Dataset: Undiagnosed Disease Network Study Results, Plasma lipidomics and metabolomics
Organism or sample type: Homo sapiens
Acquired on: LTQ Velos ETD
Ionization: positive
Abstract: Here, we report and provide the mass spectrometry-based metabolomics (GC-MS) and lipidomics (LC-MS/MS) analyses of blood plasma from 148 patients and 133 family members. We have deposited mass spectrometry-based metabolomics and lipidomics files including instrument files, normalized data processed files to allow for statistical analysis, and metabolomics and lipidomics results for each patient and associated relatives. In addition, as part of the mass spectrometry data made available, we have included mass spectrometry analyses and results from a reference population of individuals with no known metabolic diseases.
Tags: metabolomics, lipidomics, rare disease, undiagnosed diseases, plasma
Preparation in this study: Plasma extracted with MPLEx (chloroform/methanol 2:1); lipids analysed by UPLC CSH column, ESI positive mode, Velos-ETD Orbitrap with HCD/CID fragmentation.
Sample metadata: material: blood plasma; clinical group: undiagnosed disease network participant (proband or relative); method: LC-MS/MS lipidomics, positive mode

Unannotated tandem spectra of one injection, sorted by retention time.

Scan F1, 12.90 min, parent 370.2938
  79.061=31
  95.119=57
  98.094=90
  123.045=870
  135.072=29
  147.077=75
  148.082=21
  149.065=47
  154.060=437
  161.888=19
  175.206=33
  199.093=188
  217.184=66
  234.139=16
  243.179=25
  244.238=18
  257.254=25
  258.289=16
  260.245=17
  274.308=16
  281.068=98
  282.126=254
  287.182=36
  300.150=41
  311.329=72
  339.255=97
  352.436=20
  370.290=999

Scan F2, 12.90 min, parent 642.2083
  194.171=130
  223.062=162
  237.079=541
  266.997=156
  281.050=219
  285.006=135
  299.057=114
  341.017=216
  355.068=999
  423.159=97
  519.944=106
  588.062=94

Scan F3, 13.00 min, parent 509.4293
  123.080=38
  145.109=12
  154.034=317
  338.298=14
  356.213=999
  357.255=15
  392.974=11
  423.722=13
  424.730=11
  449.448=16
  473.349=14
  478.318=240
  479.310=16
  491.177=33
  492.374=62

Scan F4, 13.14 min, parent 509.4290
  123.111=40
  154.057=312
  339.387=12
  356.240=999
  357.250=49
  369.327=12
  423.889=10
  427.055=10
  449.097=21
  478.349=251
  479.348=31
  491.486=55
  492.381=332

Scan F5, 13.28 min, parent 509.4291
  123.061=32
  154.044=327
  343.203=15
  356.202=999
  357.207=50
  451.433=27
  453.122=10
  478.396=226
  479.400=29
  491.326=38
  492.336=47

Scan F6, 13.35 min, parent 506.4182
  252.252=11
  344.985=12
  387.341=15
  417.997=31
  419.261=999
  420.022=14
  420.790=15
  425.011=10
  445.791=15
  448.004=30
  464.262=12
  471.144=15
  488.453=146
  489.472=58
  506.414=109

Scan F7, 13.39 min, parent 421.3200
  105.937=37
  128.953=54
  145.920=46
  145.965=48
  146.981=102
  149.023=999
  150.026=853
  151.028=256
  161.907=41
  190.842=52
  265.813=47
  321.143=222
  350.737=66
  378.938=47

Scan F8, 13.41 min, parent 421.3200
  72.040=90
  113.145=10
  127.088=999
  128.074=636
  129.143=137
  148.962=225
  149.968=201
  150.941=137
  167.018=25
  168.139=20
  168.916=33
  275.033=381
  276.127=646
  277.158=851
  293.174=114
  294.194=472
  295.195=330
  320.012=12
  336.062=17
  336.962=25
  349.765=21
  361.302=23
  363.156=13
  363.938=15
  381.265=12
  398.852=10
  403.387=68
  404.429=24

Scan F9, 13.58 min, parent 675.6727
  95.085=47
  97.101=47
  109.101=41
  111.117=32
  114.091=22
  120.974=27
  121.101=25
  135.117=50
  142.871=18
  149.132=24
  151.917=22
  178.880=18
  184.073=999
  185.077=272
  186.077=86
  205.847=24
  212.199=23
  255.120=19
  282.284=27
  303.304=89
  321.315=203
  338.341=409
  358.232=20
  383.188=20
  573.480=22
  632.536=22

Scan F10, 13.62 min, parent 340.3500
  81.106=26
  83.094=21
  95.076=21
  97.057=38
  98.064=18
  109.013=25
  111.055=28
  113.996=24
  123.063=24
  125.108=18
  136.988=21
  150.074=22
  165.195=23
  170.092=20
  199.209=30
  227.174=23
  228.265=20
  241.198=35
  242.191=27
  255.191=24
  256.210=22
  270.188=25
  284.263=28
  303.245=29
  304.265=110
  305.259=523
  322.267=201
  323.262=999

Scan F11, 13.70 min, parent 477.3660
  123.059=253
  162.929=46
  197.198=57
  199.143=107
  222.257=69
  305.062=78
  323.251=58
  337.185=999
  359.866=63
  371.430=52
  376.274=58
  389.332=48
  392.079=88
  392.864=194
  403.308=49
  413.480=69
  417.390=144
  418.268=203
  419.282=351
  420.265=160
  421.358=78
  422.144=53
  435.323=90
  458.563=124
  459.454=832
  460.339=508
  461.286=77
  469.012=150

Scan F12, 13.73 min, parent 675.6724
  90.081=11
  97.100=17
  99.035=11
  124.999=21
  142.813=14
  184.073=999
  185.076=288
  186.077=140
  198.802=14
  222.214=14
  290.283=14
  303.301=27
  321.314=26
  338.340=84
  362.129=13
  550.969=17
  631.384=14

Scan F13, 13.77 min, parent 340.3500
  97.074=20
  98.073=18
  109.014=19
  112.134=21
  113.961=17
  150.087=17
  164.129=20
  170.143=18
  171.216=18
  185.103=24
  199.118=25
  213.145=23
  214.166=19
  227.218=21
  228.275=24
  240.995=28
  242.205=29
  255.313=22
  256.218=28
  269.190=21
  270.220=25
  284.215=30
  303.279=41
  304.259=66
  305.267=530
  322.284=121
  323.259=999
  340.347=26

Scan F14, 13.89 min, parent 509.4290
  123.060=13
  154.092=183
  356.266=659
  357.297=25
  423.796=7
  449.425=11
  451.397=12
  478.368=204
  479.352=16
  491.200=16
  492.593=13
  509.435=999

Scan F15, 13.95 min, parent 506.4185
  127.044=29
  155.091=11
  211.213=36
  275.209=12
  325.762=21
  341.288=24
  363.810=13
  388.275=14
  390.181=11
  419.273=999
  420.984=78
  421.795=67
  422.397=20
  432.273=14
  433.371=47
  446.231=26
  447.442=117
  448.385=24
  449.227=12
  470.229=12
  471.213=54
  476.453=11
  478.353=17
  487.537=35
  488.508=243
  489.457=54
  492.776=12
  497.456=65

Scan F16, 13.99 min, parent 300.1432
  107.964=106
  172.954=40
  199.128=71
  200.117=455
  215.153=80
  217.103=223
  219.175=106
  241.999=400
  258.133=129
  282.145=723
  283.137=999

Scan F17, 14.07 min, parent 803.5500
  203.115=77
  204.134=42
  205.180=10
  219.175=999
  220.152=737
  221.142=201
  505.220=14
  506.234=11
  560.064=13
  561.185=25
  562.218=15
  674.362=10
  728.793=18
  729.692=35
  730.426=67
  784.818=31
  785.787=130
  786.492=247

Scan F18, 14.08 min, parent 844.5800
  264.138=191
  520.503=480
  541.321=325
  569.367=162
  581.880=284
  610.367=319
  617.333=134
  626.561=408
  644.388=844
  672.382=149
  717.388=349
  724.443=654
  726.199=475
  728.228=375
  729.287=182
  741.299=179
  759.583=399
  764.453=128
  783.707=341
  784.438=605
  785.501=999
  786.439=700
  800.413=199
  801.324=461
  806.207=226
  808.779=236
  826.558=189
  827.450=571

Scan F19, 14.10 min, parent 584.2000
  163.060=16
  237.079=999
  238.079=310
  239.075=543
  311.097=57
  312.099=22
  313.094=59

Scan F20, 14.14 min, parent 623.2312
  135.076=143
  145.028=104
  157.114=224
  159.025=212
  171.189=207
  185.076=164
  197.215=92
  199.079=127
  201.167=134
  211.175=132
  239.097=245
  253.226=166
  313.224=999
  337.319=683
  339.324=215
  366.144=131
  367.150=316
  531.452=104
  533.513=823
  534.837=106
  564.058=115
  565.721=100
  567.349=180
  592.401=115
  604.334=100
  605.254=503
  606.243=145
  614.420=92

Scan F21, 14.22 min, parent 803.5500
  184.073=286
  185.078=42
  214.784=25
  215.799=24
  219.174=999
  220.177=826
  221.179=181
  281.104=26
  454.014=28
  575.642=29
  587.113=24
  729.722=25

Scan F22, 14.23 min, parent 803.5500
  183.991=17
  203.066=67
  204.109=42
  205.199=13
  219.096=999
  220.084=842
  221.079=171
  561.337=21
  562.160=15
  616.805=12
  617.640=13
  618.243=11
  673.501=14
  721.310=26
  729.356=37
  730.411=108
  744.382=11
  745.414=13
  783.954=24
  785.212=105
  786.335=311

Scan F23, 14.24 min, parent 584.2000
  163.061=17
  237.079=999
  238.079=315
  239.075=508
  311.098=57
  312.097=20
  313.094=63

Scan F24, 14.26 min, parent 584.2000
  237.065=241
  238.085=93
  239.063=164
  311.201=34
  313.210=30
  371.217=30
  372.103=11
  373.170=43
  533.066=15
  534.187=77
  535.101=999

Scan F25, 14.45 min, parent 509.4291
  123.075=32
  154.043=266
  155.037=19
  356.178=999
  357.292=42
  423.939=16
  426.724=10
  449.344=13
  465.878=14
  478.272=293
  479.303=30
  490.449=16
  491.416=30
  492.405=15

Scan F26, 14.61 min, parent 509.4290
  123.045=40
  154.080=250
  155.032=15
  356.239=999
  357.209=50
  449.078=15
  478.321=294
  479.348=21
  491.457=21
  492.447=13

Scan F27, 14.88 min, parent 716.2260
  120.079=15
  147.065=43
  149.045=74
  163.060=29
  184.073=64
  207.032=37
  221.084=55
  223.063=129
  225.042=44
  237.079=615
  239.095=18
  266.999=193
  281.051=270
  285.009=171
  297.082=31
  299.061=138
  311.098=22
  324.987=16
  341.017=536
  355.069=999
  359.028=180
  371.101=67
  415.035=27
  429.087=149
  531.450=21
  532.456=46
  599.410=16
  656.454=35

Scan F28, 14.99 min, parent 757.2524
  201.102=135
  217.112=128
  418.107=130
  450.272=189
  458.204=176
  461.275=112
  518.861=145
  526.319=240
  535.040=104
  585.349=151
  587.512=111
  599.171=106
  612.412=143
  613.674=116
  615.543=127
  616.551=227
  639.773=143
  662.537=235
  667.273=109
  668.923=109
  697.425=999
  698.750=369
  699.429=238
  700.424=577
  720.974=149
  729.989=202
  738.347=198
  739.936=237

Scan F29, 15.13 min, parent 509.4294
  123.047=29
  154.076=305
  356.286=999
  357.197=27
  449.251=24
  451.225=11
  478.349=229
  479.480=42
  491.105=44
  492.205=21

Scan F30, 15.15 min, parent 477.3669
  137.089=157
  154.031=60
  175.141=112
  240.295=67
  279.012=133
  310.289=428
  337.173=185
  356.314=139
  357.024=62
  361.058=95
  365.134=86
  389.227=64
  401.201=69
  403.213=96
  413.173=115
  415.241=79
  417.177=159
  417.987=278
  418.931=192
  421.260=97
  427.039=151
  438.903=89
  441.312=199
  445.273=101
  459.420=683
  460.317=627
  474.497=72
  477.369=999
